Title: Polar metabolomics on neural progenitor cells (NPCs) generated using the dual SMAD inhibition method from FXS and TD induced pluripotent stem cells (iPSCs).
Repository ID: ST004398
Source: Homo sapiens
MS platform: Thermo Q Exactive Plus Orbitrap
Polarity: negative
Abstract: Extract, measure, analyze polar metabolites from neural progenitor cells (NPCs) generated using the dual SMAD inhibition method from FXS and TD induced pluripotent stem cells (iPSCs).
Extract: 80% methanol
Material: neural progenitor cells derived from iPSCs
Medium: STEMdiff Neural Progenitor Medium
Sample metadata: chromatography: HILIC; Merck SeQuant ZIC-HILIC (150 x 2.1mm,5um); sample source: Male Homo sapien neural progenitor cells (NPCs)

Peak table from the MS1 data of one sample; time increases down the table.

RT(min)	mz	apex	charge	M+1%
8.91	99.055	1.6e5	-	-
8.91	199.097	1.5e5	-	-
8.91	168.077	1.5e5	-	-
8.91	85.039	1.4e5	-	-
8.92	334.126	5.4e5	1	12
8.92	328.059	1.4e5	-	-
8.94	154.061	6.8e5	-	-
8.94	219.088	2.9e5	-	-
8.94	173.008	2.8e5	-	-
8.94	143.035	2.7e5	-	-
8.94	117.045	2.5e5	-	-
8.94	141.029	2.3e5	-	-
8.94	143.070	2.1e5	-	-
8.94	206.068	2.0e5	-	-
8.94	137.054	2.0e5	-	-
8.94	126.018	1.8e5	-	-
8.94	181.013	1.8e5	-	-
8.94	192.077	1.7e5	-	-
8.94	149.082	1.7e5	-	-
8.94	178.073	1.6e5	-	-
8.94	207.052	1.6e5	-	-
8.94	134.054	1.6e5	-	-
8.94	188.046	1.6e5	-	-
8.94	221.067	1.5e5	-	-
8.94	127.014	1.5e5	-	-
8.94	167.057	1.4e5	-	-
8.96	236.078	2.2e5	-	-
8.97	308.099	1.8e5	1	10
8.99	468.130	2.9e5	1	21
9.01	190.017	1.3e6	-	-
9.01	113.042	1.8e5	-	-
9.01	212.074	1.6e5	-	-
9.01	576.161	1.4e5	1	16
9.01	259.022	5.9e5	1	8
9.01	415.077	2.1e5	-	-
9.03	393.095	3.4e5	1	9
9.03	191.997	1.6e5	-	-
9.04	232.010	4.8e5	-	-
9.04	428.027	4.4e5	1	9
9.04	288.006	2.3e5	-	-
